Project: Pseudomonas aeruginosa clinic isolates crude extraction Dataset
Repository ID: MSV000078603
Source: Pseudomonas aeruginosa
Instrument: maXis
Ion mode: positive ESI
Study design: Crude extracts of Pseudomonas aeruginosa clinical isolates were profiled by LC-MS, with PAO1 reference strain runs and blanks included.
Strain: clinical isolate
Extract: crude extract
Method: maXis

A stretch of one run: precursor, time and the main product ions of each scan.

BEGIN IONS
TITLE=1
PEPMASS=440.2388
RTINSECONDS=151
130.0478 16
136.0717 16
147.0723 66
169.1294 39
197.1221 17
203.0933 20
227.0949 26
244.1215 100
245.1271 18
257.0850 19
END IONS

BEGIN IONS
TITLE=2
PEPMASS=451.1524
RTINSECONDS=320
147.0160 27
165.0281 50
175.0111 100
231.0719 42
275.0584 34
331.1207 96
377.0793 29
395.0854 29
409.1651 42
433.1445 48
END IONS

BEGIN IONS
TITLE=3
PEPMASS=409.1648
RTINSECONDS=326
187.0236 25
314.8454 22
321.1989 77
322.2083 27
339.2138 63
340.2159 42
352.8568 36
357.2231 33
370.8721 25
409.1625 100
END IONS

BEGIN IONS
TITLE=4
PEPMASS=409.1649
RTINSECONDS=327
210.2156 26
227.1042 24
290.0560 21
321.2018 78
322.2038 21
334.8542 30
339.2113 100
352.8649 23
370.8724 43
409.1631 95
END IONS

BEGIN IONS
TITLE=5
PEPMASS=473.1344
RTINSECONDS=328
205.0202 6
293.0020 4
327.0949 4
333.1301 4
339.9461 4
368.8512 4
409.1636 100
410.1685 17
450.2126 4
473.1358 78
END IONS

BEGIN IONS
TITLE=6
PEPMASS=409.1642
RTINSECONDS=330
314.8408 20
321.2021 52
339.2137 56
340.2177 21
352.8629 23
357.2239 22
366.1562 13
370.8691 25
370.9054 13
409.1646 100
END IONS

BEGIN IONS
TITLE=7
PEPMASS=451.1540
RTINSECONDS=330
51.9994 15
109.0617 17
175.0150 24
309.8700 15
317.7130 16
323.1677 15
331.1288 25
370.8773 17
409.1646 100
410.1692 19
END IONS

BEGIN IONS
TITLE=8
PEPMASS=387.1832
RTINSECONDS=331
175.0098 100
176.0091 12
178.0300 11
193.0199 12
227.0385 26
231.0703 14
275.0575 34
331.1212 72
334.8551 12
364.9042 13
END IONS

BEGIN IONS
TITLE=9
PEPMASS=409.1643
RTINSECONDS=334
274.8855 21
285.0421 15
321.1997 42
339.2122 68
352.8602 38
357.2193 14
368.8771 15
370.8736 19
403.0939 14
409.1630 100
END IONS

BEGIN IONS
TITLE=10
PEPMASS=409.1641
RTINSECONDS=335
292.9005 14
321.2007 39
322.2045 16
334.8504 12
339.2126 51
340.2181 18
350.8508 10
357.2226 15
359.2412 19
409.1633 100
END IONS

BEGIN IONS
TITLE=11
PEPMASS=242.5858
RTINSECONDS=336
108.9952 59
146.0569 86
147.1120 54
159.0618 100
160.0679 79
185.0748 67
193.9412 58
223.0920 64
224.0243 54
236.9772 59
END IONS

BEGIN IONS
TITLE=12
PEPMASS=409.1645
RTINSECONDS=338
293.8572 11
321.1997 35
322.2032 10
334.8606 10
339.2119 29
340.2169 20
352.8590 14
357.2285 15
392.2025 10
409.1640 100
END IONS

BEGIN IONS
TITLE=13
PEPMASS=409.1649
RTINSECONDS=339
244.8535 9
246.0407 11
274.8841 9
321.2009 48
334.8538 11
339.2097 27
352.8674 14
357.2171 11
370.8756 14
409.1650 100
END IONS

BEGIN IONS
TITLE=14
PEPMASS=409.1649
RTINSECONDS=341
316.8425 9
321.1995 31
322.2026 7
334.8532 8
339.2122 14
340.2152 13
352.8730 8
357.2183 15
370.8703 8
409.1624 100
END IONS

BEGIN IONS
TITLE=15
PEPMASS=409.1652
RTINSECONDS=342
281.0432 8
316.8416 7
321.2022 27
339.2114 27
340.2171 9
350.8583 8
352.8656 18
357.2190 11
388.8941 10
409.1644 100
END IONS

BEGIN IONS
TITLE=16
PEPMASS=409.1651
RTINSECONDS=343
232.9262 6
310.8981 6
316.8387 9
318.8414 6
321.2039 14
334.8493 6
339.2129 16
352.8658 7
370.8707 6
409.1647 100
END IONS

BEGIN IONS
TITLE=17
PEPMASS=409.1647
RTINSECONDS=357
104.0522 14
290.8881 22
314.8472 19
316.8419 15
321.1992 46
334.8542 23
339.2111 53
357.2222 33
370.8726 17
409.1639 100
END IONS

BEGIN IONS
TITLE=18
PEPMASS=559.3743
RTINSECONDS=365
136.0729 4
229.1471 5
270.1770 14
272.1937 89
273.1978 24
274.1700 5
288.1879 100
289.1910 18
377.4655 5
507.4893 6
END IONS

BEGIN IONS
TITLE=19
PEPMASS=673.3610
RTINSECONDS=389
129.0521 7
295.1492 6
315.0937 11
316.0970 6
381.2501 10
382.2527 7
503.2347 15
527.3045 12
528.3162 5
673.3603 100
END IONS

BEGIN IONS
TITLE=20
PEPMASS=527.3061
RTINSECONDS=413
169.0415 6
187.0531 5
211.1252 44
212.1281 7
229.1402 4
357.1791 54
358.1853 7
381.2513 60
382.2553 15
527.3070 100
END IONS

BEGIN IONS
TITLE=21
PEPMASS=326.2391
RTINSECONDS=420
149.9945 9
159.0644 28
160.0689 18
172.0693 37
184.0679 14
198.0871 24
259.0724 9
290.8914 10
324.2276 12
326.2387 100
END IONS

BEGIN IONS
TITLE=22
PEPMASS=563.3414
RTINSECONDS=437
171.9287 6
181.0389 8
293.1646 100
294.1706 13
295.1714 7
296.1883 5
297.2324 6
321.1977 5
379.1631 7
500.7671 5
END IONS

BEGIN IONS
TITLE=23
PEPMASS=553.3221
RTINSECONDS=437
211.1276 37
297.2331 21
357.1793 61
358.1886 23
359.1819 18
407.2642 87
408.2688 33
421.2115 19
551.3607 20
553.3222 100
END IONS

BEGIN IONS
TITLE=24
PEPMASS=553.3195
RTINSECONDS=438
169.0486 9
187.0480 13
211.1255 30
212.1277 12
357.1783 69
358.1920 8
407.2647 36
408.2654 16
551.3434 14
553.3231 100
END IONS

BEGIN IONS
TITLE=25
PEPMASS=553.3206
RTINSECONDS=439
211.1248 35
211.8716 7
298.2000 7
309.1946 9
357.1816 40
392.8448 9
407.2671 42
409.2687 8
511.0973 7
553.3192 100
END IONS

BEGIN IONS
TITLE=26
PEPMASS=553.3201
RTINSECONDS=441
187.0562 12
207.2473 8
211.1239 20
331.4006 7
343.2216 7
357.1799 46
358.1817 15
407.2677 69
408.2682 28
553.3198 100
END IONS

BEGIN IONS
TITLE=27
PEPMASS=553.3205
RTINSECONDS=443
211.1225 14
272.1942 8
283.0374 8
346.9053 8
357.1771 22
358.1782 11
383.1848 10
407.2679 42
408.2712 11
553.3218 100
END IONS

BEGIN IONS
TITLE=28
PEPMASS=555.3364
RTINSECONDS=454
211.1242 32
239.1528 19
357.1781 30
358.1830 10
385.2074 11
409.2812 51
410.2845 22
537.3417 8
553.3195 11
555.3356 100
END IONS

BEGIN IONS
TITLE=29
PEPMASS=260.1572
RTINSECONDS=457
147.0631 19
175.0575 100
176.0616 15
186.0499 11
188.0660 18
200.9201 15
202.0773 13
234.9352 10
236.9470 11
260.1574 49
END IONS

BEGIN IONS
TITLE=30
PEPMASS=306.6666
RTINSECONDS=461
185.0086 22
209.0799 38
227.0856 38
237.1094 33
255.1187 22
267.1496 37
273.1314 24
285.1671 37
286.1733 32
305.1501 100
END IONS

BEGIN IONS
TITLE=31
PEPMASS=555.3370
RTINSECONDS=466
194.1129 20
308.1357 33
319.0190 20
357.1811 23
385.2083 29
398.1770 29
409.2813 42
478.7722 20
553.3434 25
555.3394 100
END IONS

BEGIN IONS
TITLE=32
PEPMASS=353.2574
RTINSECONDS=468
192.8762 15
194.1240 16
211.0877 15
267.1564 69
285.1650 92
286.1700 25
295.1816 19
296.1974 16
303.1764 100
332.2073 20
END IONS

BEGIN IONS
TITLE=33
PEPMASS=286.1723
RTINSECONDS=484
144.0808 19
146.0584 24
147.0615 23
148.9391 11
175.0578 100
186.0491 71
188.0641 40
200.0627 14
260.9005 17
286.1729 62
END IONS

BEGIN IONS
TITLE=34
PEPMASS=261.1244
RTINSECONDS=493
57.0280 13
133.0527 13
146.0574 20
147.0625 29
162.0482 12
175.0579 100
176.1032 14
188.0634 17
200.9072 17
202.9092 13
END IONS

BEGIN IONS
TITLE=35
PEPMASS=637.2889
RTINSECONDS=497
307.1845 14
325.1967 12
327.2208 12
337.0143 13
525.1721 14
525.2126 13
581.2278 100
582.2333 40
597.3970 16
637.2892 23
END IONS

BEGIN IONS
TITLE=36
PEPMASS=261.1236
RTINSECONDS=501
146.0571 21
147.0650 17
166.0209 11
175.0577 100
176.0598 35
186.0971 13
188.0657 22
195.0979 11
232.1133 10
259.1236 13
END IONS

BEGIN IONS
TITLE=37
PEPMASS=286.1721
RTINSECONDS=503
146.0552 14
147.0610 14
175.0570 100
176.0605 16
186.0495 92
187.0550 13
188.0645 45
200.0642 17
201.0708 11
286.1721 69
END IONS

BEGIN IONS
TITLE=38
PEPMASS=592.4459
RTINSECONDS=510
295.1863 91
296.1904 25
313.1967 100
314.2011 22
331.2061 96
332.2102 23
333.2350 5
349.2174 9
549.2887 4
572.4724 5
END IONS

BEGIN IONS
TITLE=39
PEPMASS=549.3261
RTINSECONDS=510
225.0718 11
257.2413 15
295.1872 38
296.1920 10
313.1962 47
331.2079 47
377.1829 18
437.2034 20
489.3042 34
549.3254 100
END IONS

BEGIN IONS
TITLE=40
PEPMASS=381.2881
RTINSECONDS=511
134.9130 12
223.0358 14
291.1357 12
295.1881 90
313.1956 100
314.1969 30
331.2061 80
332.2101 26
333.2082 13
349.2184 16
END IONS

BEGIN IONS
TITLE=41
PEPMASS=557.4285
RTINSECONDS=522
203.0594 17
246.1561 15
288.9186 20
378.2821 100
378.7787 86
379.2798 26
381.2830 17
392.8447 17
397.2369 16
555.3377 21
END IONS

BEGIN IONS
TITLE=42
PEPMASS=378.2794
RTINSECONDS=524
121.0721 49
149.0046 41
149.0629 42
222.9003 84
277.2448 45
313.1946 44
341.2296 66
341.2947 100
359.2346 61
378.2753 67
END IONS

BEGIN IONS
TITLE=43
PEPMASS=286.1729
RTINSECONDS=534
146.0566 19
175.0574 86
186.0497 100
187.0508 29
188.0639 22
189.0704 16
200.0633 13
202.0815 14
211.9468 10
286.1730 44
END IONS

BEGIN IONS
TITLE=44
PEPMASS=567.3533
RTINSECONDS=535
226.9460 14
276.1860 7
277.1693 100
278.1742 17
279.1859 7
327.1508 69
328.1563 21
329.1614 11
390.8354 8
567.3502 12
END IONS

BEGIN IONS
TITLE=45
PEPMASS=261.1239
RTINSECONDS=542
146.0548 17
147.0650 26
153.9224 18
175.0582 100
176.0610 31
183.0382 19
187.0531 17
188.0630 24
217.9041 16
261.1222 18
END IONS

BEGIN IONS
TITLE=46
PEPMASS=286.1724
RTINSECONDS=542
146.0587 21
146.0765 20
147.0637 20
162.0596 13
174.0519 17
175.0577 75
186.0490 100
188.0655 54
202.0795 36
286.1724 87
END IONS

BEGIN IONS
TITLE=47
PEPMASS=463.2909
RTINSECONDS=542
120.9943 16
213.8099 19
265.0905 16
275.2084 16
351.1704 17
352.1657 24
353.1825 17
388.2535 18
408.2296 18
463.2885 100
END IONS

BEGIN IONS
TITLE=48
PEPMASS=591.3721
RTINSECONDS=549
308.1510 3
323.2141 3
479.2544 17
480.2555 4
517.2916 3
529.0959 2
588.3651 3
589.4274 2
589.4834 2
591.3724 100
END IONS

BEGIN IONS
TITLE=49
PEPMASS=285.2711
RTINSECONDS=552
119.0474 13
146.0528 20
174.0460 24
175.0584 48
186.0493 100
187.0500 25
188.0652 34
189.0720 19
202.0765 13
276.1199 15
END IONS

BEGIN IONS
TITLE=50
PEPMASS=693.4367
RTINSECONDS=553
111.8923 11
177.8018 12
244.1754 12
279.8141 12
288.9157 17
406.2347 12
530.7855 12
583.2640 12
691.4183 21
693.4393 100
END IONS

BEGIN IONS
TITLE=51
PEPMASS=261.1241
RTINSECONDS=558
137.1050 15
147.0627 15
161.0433 17
175.0576 100
176.0577 15
187.0508 15
188.0646 47
212.9354 18
247.1245 20
261.1219 29
END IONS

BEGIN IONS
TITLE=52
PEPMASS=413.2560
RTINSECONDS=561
171.0004 28
189.0094 100
190.0202 13
191.0105 14
267.2778 15
300.8792 14
301.0852 13
301.1327 96
359.2340 14
413.2509 51
END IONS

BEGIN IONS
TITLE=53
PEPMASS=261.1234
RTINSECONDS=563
110.1278 12
135.0470 10
145.9731 10
162.0520 16
175.0569 100
176.0585 20
188.0668 30
191.0820 11
196.0910 10
261.1246 22
END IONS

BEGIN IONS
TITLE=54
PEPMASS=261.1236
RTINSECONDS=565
106.8915 10
134.0019 10
146.0569 15
147.0629 25
175.0565 100
176.0645 9
177.0660 11
179.1012 10
188.0655 13
261.1265 13
END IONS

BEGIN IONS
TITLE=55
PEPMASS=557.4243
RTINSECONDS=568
208.2106 4
240.9087 5
308.8933 5
414.9524 4
468.2116 4
501.1187 3
553.2621 3
554.3528 6
554.6635 3
557.4231 100
END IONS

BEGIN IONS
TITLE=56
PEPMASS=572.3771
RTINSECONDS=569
121.0633 13
165.0689 14
248.1244 29
266.1335 21
267.1315 15
318.1882 14
390.8449 23
400.2420 14
512.3557 28
572.3793 100
END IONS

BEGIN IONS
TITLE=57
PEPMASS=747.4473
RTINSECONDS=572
177.1129 12
302.2010 11
391.7220 11
413.2524 16
430.9130 10
497.4165 10
502.7809 11
580.5291 11
609.7478 10
747.4464 100
END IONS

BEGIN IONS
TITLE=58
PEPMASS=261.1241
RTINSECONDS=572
104.0503 12
110.0652 11
146.0572 14
147.0671 12
165.9005 11
175.0576 100
177.0626 13
188.0638 21
248.1303 20
261.1253 21
END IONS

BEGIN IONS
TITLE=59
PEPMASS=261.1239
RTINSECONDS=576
95.0853 26
133.0481 19
147.0636 26
174.0533 24
175.0568 100
189.0714 20
200.0633 19
227.0472 24
245.1165 20
248.1243 22
END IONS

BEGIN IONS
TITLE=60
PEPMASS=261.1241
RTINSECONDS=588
112.1471 17
147.0651 21
150.8752 17
175.0581 100
188.0611 38
189.0697 25
231.8709 17
232.1072 17
237.2659 19
261.1240 52
END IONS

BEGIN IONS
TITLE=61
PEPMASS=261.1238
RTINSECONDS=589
141.8950 10
147.0686 17
175.0565 100
186.0863 10
188.0630 28
199.0995 10
217.7661 11
219.8492 10
248.1225 11
261.1218 23
END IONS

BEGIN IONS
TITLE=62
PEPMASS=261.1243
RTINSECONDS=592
78.8910 11
146.0548 12
147.0646 27
148.0713 13
175.0566 100
176.0623 65
188.0634 35
200.1055 12
235.0499 12
249.1171 12
END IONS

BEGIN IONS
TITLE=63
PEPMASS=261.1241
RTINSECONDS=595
88.9463 13
146.0536 26
147.0629 26
148.0706 13
173.0729 13
175.0585 100
176.0637 43
188.0668 17
224.1314 14
245.1050 12
END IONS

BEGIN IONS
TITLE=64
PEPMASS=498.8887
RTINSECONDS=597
158.9596 100
159.9600 12
182.2050 12
217.0886 15
226.9437 69
322.8531 18
344.8427 11
457.3099 11
480.5102 14
496.3175 13
END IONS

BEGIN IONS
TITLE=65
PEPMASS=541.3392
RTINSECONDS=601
92.0608 4
129.9824 3
162.9953 4
173.0729 4
233.2419 4
373.1509 4
452.1602 3
495.0239 4
521.0061 3
541.3398 100
END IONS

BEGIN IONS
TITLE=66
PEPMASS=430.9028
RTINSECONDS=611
85.0780 9
156.9801 9
158.8723 11
158.9593 100
226.9418 18
227.9442 11
258.2662 9
312.2920 9
346.8200 9
429.3016 13
END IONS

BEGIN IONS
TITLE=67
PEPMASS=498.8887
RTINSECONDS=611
50.0150 10
111.0397 8
130.9890 9
158.9585 100
200.9223 9
211.1541 8
226.9437 60
228.9513 9
303.2600 8
496.8228 9
END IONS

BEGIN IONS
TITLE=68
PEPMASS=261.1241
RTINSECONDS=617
59.9253 22
147.0657 18
148.0665 17
175.0587 100
176.0652 29
188.0586 26
245.1211 19
246.1093 22
248.1224 21
261.1234 32
END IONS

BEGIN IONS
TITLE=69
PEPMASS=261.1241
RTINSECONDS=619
146.0624 13
147.0666 12
159.0629 15
159.1005 12
175.0576 100
176.0682 26
188.0631 18
229.1380 15
248.1163 13
261.1253 21
END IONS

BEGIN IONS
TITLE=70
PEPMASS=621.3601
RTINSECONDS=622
263.1913 8
312.1609 2
313.1723 100
314.1738 22
385.1869 4
553.3743 62
554.3792 28
555.3718 10
556.3698 4
619.4124 3
END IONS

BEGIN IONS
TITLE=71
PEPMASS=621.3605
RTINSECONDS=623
263.1903 6
313.1716 100
314.1747 16
315.1689 6
553.3742 58
554.3765 26
555.3777 10
556.3713 2
END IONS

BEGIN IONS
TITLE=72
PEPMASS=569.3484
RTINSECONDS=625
97.0994 17
125.1081 17
158.9596 22
217.0974 14
226.9464 100
304.1717 13
329.1439 14
383.2180 12
531.1339 15
566.3543 13
END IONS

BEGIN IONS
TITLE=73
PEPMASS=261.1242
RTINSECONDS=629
122.8844 14
131.0641 14
158.0510 25
175.0561 100
176.0640 28
188.0662 28
206.1064 14
234.1115 14
245.1149 21
261.1228 62
END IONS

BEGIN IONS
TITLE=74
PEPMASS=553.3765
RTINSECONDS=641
158.9612 4
216.9151 4
263.1895 11
312.1620 4
313.1710 100
314.1754 21
315.1695 6
550.6129 3
551.3490 3
553.3746 26
END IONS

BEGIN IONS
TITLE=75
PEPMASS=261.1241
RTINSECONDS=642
130.0550 18
146.0596 38
159.0553 18
172.0356 18
175.0565 100
176.0617 29
190.1373 17
230.0904 18
248.1292 18
261.1240 58
END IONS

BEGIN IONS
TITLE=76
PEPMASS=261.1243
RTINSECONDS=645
104.0461 15
106.9614 17
147.0624 22
159.8692 17
175.0586 100
175.1384 15
188.0639 30
234.2181 16
245.1168 14
248.1268 22
END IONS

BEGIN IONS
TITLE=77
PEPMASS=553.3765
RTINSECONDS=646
142.9608 6
263.1900 12
294.6760 5
313.1731 100
314.1763 23
315.1700 8
412.8441 5
550.6008 7
551.3395 11
553.3780 27
END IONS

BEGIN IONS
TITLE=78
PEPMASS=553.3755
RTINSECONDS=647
182.1244 5
215.9910 5
216.9153 13
263.1914 10
313.1721 100
314.1754 18
315.1719 7
550.6219 6
551.3482 10
553.3744 24
END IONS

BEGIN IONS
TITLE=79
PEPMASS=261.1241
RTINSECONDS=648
61.8920 19
139.1294 21
147.0645 30
147.8898 18
175.0557 100
197.1257 19
244.0107 22
248.1135 23
249.1422 18
261.1248 70
END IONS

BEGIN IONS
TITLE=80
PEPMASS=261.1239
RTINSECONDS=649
100.0040 24
119.0213 26
139.9447 29
147.0657 46
162.0570 23
172.0696 21
175.0573 100
246.1059 23
248.1244 24
261.1238 82
END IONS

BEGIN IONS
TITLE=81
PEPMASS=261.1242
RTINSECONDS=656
60.9334 16
86.8744 14
130.0595 25
162.0520 16
175.0574 100
176.0674 30
188.0612 23
189.0692 19
190.0770 19
261.1235 50
END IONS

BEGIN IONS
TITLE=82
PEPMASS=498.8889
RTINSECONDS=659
94.9884 7
102.8746 6
108.1041 6
158.9591 100
215.1178 7
216.0991 6
226.9453 75
252.8702 6
496.8194 6
497.2996 12
END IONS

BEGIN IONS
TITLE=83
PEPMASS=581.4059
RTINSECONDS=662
226.9454 11
263.1913 9
291.2170 10
313.1721 100
314.1744 20
315.1759 13
341.2037 89
342.2059 17
343.2042 10
581.4056 55
END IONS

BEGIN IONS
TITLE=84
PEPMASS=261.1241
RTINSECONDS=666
115.0535 12
162.0494 13
165.1379 13
175.0578 100
188.0701 16
200.0999 13
202.0819 14
248.1249 14
259.1204 13
261.1249 31
END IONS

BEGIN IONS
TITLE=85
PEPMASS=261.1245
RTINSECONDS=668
85.0707 15
118.0663 17
123.0630 18
159.0604 16
175.0579 100
176.0597 27
189.0692 20
245.1149 16
248.1190 20
261.1209 28
END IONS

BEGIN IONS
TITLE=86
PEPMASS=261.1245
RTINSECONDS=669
143.0750 19
144.0736 19
146.0561 26
175.0565 100
176.0602 27
188.0656 39
233.1083 23
243.0980 19
248.1226 20
261.1220 45
END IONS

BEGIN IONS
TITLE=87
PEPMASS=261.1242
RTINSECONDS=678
82.1066 18
147.0734 23
175.0561 100
176.0625 27
184.0730 19
187.0562 33
188.0661 21
245.1097 25
248.1246 33
261.1269 46
END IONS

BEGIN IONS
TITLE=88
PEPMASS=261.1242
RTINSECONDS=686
100.1114 22
114.8445 18
130.0663 23
175.0581 100
188.0631 23
188.8013 17
189.0774 22
204.0981 20
230.1085 23
258.0904 18
END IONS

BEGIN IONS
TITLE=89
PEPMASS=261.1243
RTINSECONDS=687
138.0733 13
147.0621 12
159.1582 11
175.0585 100
176.0647 28
187.0520 12
244.1006 12
248.0759 12
249.1360 12
261.1263 42
END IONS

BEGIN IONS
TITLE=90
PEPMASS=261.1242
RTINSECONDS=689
146.0596 37
152.1409 21
160.9776 21
175.0590 100
176.0657 27
188.0667 39
244.9281 26
245.1087 35
248.1260 30
261.1266 62
END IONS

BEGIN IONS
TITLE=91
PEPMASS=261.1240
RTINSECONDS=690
146.0548 24
160.0905 13
174.0503 13
175.0565 100
176.0602 35
188.0738 13
202.0827 13
237.9956 12
248.1212 23
261.1268 17
END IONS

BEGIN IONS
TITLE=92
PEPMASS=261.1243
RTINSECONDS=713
130.0595 18
146.0579 22
147.0654 51
175.0602 100
176.0604 36
187.0562 18
188.0668 18
240.0375 21
248.1292 30
261.1239 46
END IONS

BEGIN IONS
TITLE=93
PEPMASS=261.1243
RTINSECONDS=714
133.0458 32
147.0613 32
168.9115 31
175.0571 100
188.0696 46
189.0752 27
193.1801 30
218.2359 33
259.1236 27
261.1240 60
END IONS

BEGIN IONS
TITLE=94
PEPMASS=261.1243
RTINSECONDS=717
130.0608 37
175.0570 100
176.0609 73
230.0964 29
243.0050 28
245.1127 41
247.1127 31
248.1235 56
259.1044 27
261.1235 80
END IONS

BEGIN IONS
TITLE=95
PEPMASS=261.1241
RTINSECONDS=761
105.0283 20
130.0594 22
147.0565 21
175.0573 100
176.0583 50
188.0722 21
245.1125 22
248.1303 22
248.1574 21
261.1234 89
END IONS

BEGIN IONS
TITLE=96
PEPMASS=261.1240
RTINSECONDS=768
146.0559 28
161.0458 23
175.0580 100
184.1000 17
188.0653 37
231.0962 18
233.1031 19
245.1169 22
249.8994 16
261.1237 53
END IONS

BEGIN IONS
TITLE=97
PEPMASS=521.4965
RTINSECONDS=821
424.4603 32
442.4655 32
451.4805 41
480.9750 32
489.4792 29
497.6605 27
498.4788 100
507.4869 71
507.9946 37
508.4879 31
END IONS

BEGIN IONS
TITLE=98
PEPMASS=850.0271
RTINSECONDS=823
495.0457 19
537.0889 29
589.1101 16
591.4055 17
696.7693 18
732.3907 19
763.7133 16
807.9807 100
808.9820 18
850.0182 29
END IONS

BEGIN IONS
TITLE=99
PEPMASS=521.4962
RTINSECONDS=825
395.4774 25
424.4690 29
442.4707 39
451.4896 27
451.9876 27
452.4858 30
481.1765 27
489.4785 33
498.4814 100
507.4881 69
END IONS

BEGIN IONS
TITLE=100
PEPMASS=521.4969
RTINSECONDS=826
395.4728 55
424.4756 36
439.4521 24
442.4806 33
451.4848 49
480.4728 27
489.4804 33
498.4802 33
507.4860 100
507.9867 48
END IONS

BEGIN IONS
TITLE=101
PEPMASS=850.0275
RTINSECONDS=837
146.0500 15
495.0478 16
496.0524 18
537.0903 13
538.0922 17
560.0761 12
587.0312 17
760.6382 13
807.9809 100
847.9321 14
END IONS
